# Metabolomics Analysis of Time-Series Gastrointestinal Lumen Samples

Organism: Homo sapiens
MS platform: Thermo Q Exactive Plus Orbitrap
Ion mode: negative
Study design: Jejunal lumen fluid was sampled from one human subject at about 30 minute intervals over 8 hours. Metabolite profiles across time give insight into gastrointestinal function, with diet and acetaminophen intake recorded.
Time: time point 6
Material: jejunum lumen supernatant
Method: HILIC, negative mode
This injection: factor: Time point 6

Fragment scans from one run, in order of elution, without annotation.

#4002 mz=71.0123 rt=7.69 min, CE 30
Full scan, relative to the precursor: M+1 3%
x=52.132 y=3; x=71.012 y=100

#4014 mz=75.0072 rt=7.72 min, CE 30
x=55.708 y=3; x=59.569 y=3; x=64.205 y=3; x=75.007 y=100

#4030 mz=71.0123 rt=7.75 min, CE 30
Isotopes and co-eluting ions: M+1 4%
x=53.451 y=3; x=56.076 y=4; x=63.923 y=3; x=64.508 y=3; x=71.012 y=100

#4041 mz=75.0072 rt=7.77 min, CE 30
x=50.020 y=2; x=50.200 y=3; x=50.955 y=2; x=51.926 y=2; x=52.895 y=2; x=53.706 y=3; x=54.687 y=3; x=55.293 y=2; x=56.146 y=2; x=56.217 y=3; x=56.989 y=2; x=58.242 y=3; x=61.160 y=3; x=63.300 y=2; x=63.709 y=3; x=63.833 y=3; x=65.434 y=3; x=65.572 y=2; x=66.033 y=3; x=66.736 y=3; x=71.047 y=3; x=71.910 y=2; x=72.272 y=2; x=73.001 y=2; x=75.007 y=100

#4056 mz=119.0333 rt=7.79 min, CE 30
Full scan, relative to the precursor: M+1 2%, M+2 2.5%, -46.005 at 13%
x=59.012 y=54; x=71.012 y=100; x=104.033 y=46

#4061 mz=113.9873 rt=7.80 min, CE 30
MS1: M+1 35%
x=86.357 y=96; x=92.056 y=100

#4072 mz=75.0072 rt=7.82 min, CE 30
x=51.902 y=3; x=58.539 y=4; x=72.992 y=4; x=75.007 y=100

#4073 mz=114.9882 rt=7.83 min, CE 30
x=61.397 y=100; x=62.940 y=80; x=79.524 y=90; x=93.324 y=80

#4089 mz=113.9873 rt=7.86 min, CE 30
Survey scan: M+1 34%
x=54.882 y=100; x=71.304 y=99

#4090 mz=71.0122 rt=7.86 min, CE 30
x=61.551 y=54; x=71.013 y=100

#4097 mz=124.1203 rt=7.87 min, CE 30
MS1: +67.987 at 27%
x=68.483 y=13; x=93.142 y=13; x=124.120 y=100

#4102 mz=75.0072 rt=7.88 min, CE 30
x=50.652 y=4; x=72.991 y=5; x=75.007 y=100

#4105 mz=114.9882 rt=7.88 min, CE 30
x=58.733 y=76; x=63.410 y=87; x=63.851 y=90; x=69.640 y=100; x=101.603 y=82

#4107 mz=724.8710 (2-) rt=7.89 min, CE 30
x=112.984 y=100; x=180.971 y=20; x=248.959 y=56; x=316.947 y=49; x=384.935 y=20; x=452.921 y=9; x=520.904 y=3

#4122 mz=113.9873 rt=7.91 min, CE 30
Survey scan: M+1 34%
x=65.673 y=94; x=84.188 y=89; x=87.085 y=89; x=90.168 y=99; x=93.062 y=100; x=105.007 y=89

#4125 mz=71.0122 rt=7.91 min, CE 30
x=71.012 y=100

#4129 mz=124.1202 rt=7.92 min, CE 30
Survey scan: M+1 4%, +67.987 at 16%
x=88.960 y=13; x=101.777 y=11; x=124.120 y=100

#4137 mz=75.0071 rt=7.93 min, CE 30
x=53.623 y=6; x=53.692 y=5; x=70.392 y=6; x=75.007 y=100

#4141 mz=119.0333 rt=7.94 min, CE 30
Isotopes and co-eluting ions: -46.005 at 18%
x=53.893 y=75; x=59.012 y=91; x=71.012 y=100; x=72.018 y=61; x=76.098 y=70; x=76.877 y=83

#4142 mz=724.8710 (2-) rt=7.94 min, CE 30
x=112.984 y=100; x=180.972 y=23; x=248.959 y=56; x=316.946 y=41; x=384.933 y=16; x=452.920 y=6

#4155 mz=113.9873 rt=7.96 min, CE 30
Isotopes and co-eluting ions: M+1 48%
x=51.707 y=92; x=54.417 y=100; x=75.946 y=98

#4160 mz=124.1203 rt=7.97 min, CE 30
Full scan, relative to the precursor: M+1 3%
x=86.159 y=15; x=100.456 y=15; x=104.763 y=15; x=124.120 y=100

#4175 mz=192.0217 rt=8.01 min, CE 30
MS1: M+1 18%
x=57.033 y=8; x=58.036 y=8; x=61.950 y=4; x=85.028 y=53; x=86.031 y=100; x=118.847 y=4; x=192.024 y=4

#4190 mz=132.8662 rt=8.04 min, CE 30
x=121.801 y=3; x=132.866 y=100

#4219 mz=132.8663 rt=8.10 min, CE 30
x=71.012 y=3; x=115.002 y=4; x=132.866 y=100

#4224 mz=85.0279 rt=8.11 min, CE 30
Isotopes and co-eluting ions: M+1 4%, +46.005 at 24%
x=51.593 y=100

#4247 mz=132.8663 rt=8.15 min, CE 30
x=53.666 y=2; x=53.859 y=2; x=62.294 y=2; x=90.616 y=2; x=94.991 y=2; x=95.267 y=2; x=115.002 y=3; x=132.866 y=100

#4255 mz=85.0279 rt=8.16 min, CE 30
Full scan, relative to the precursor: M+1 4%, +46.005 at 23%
x=65.063 y=100

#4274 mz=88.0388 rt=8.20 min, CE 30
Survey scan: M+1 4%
x=61.332 y=13; x=80.319 y=14; x=80.778 y=12; x=84.125 y=11; x=88.039 y=100

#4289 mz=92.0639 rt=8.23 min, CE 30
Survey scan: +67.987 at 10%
x=50.419 y=5; x=65.013 y=9; x=92.064 y=100

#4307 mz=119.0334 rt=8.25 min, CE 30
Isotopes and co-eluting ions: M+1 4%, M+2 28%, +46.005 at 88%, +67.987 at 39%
x=59.012 y=100; x=94.291 y=73; x=97.592 y=65; x=119.033 y=75

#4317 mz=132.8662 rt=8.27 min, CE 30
x=64.767 y=2; x=71.012 y=3; x=115.002 y=5; x=132.866 y=100

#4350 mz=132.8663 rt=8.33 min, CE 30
x=56.407 y=2; x=62.663 y=2; x=71.012 y=3; x=72.440 y=2; x=115.002 y=5; x=128.398 y=2; x=132.866 y=100

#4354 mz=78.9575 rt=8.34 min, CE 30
x=51.503 y=1; x=71.778 y=1; x=78.957 y=100

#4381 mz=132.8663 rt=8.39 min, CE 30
x=52.383 y=2; x=63.196 y=2; x=71.012 y=11; x=115.002 y=10; x=132.866 y=100

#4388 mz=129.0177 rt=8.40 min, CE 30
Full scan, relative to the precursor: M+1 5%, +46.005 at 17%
x=66.982 y=66; x=67.017 y=92; x=67.949 y=73; x=83.903 y=89; x=84.014 y=84; x=86.988 y=78; x=91.057 y=85; x=96.956 y=94; x=103.062 y=100; x=105.080 y=98; x=115.118 y=91; x=116.847 y=72; x=117.141 y=87; x=129.021 y=84

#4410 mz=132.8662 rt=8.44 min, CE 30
x=71.012 y=11; x=98.936 y=2; x=115.003 y=10; x=132.866 y=100

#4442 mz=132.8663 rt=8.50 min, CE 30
x=71.012 y=4; x=115.002 y=4; x=132.866 y=100

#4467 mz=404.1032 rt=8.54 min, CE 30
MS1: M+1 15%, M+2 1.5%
x=61.987 y=100; x=72.182 y=2

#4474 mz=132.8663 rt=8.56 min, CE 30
x=54.178 y=2; x=55.439 y=2; x=73.285 y=2; x=115.002 y=4; x=132.866 y=100
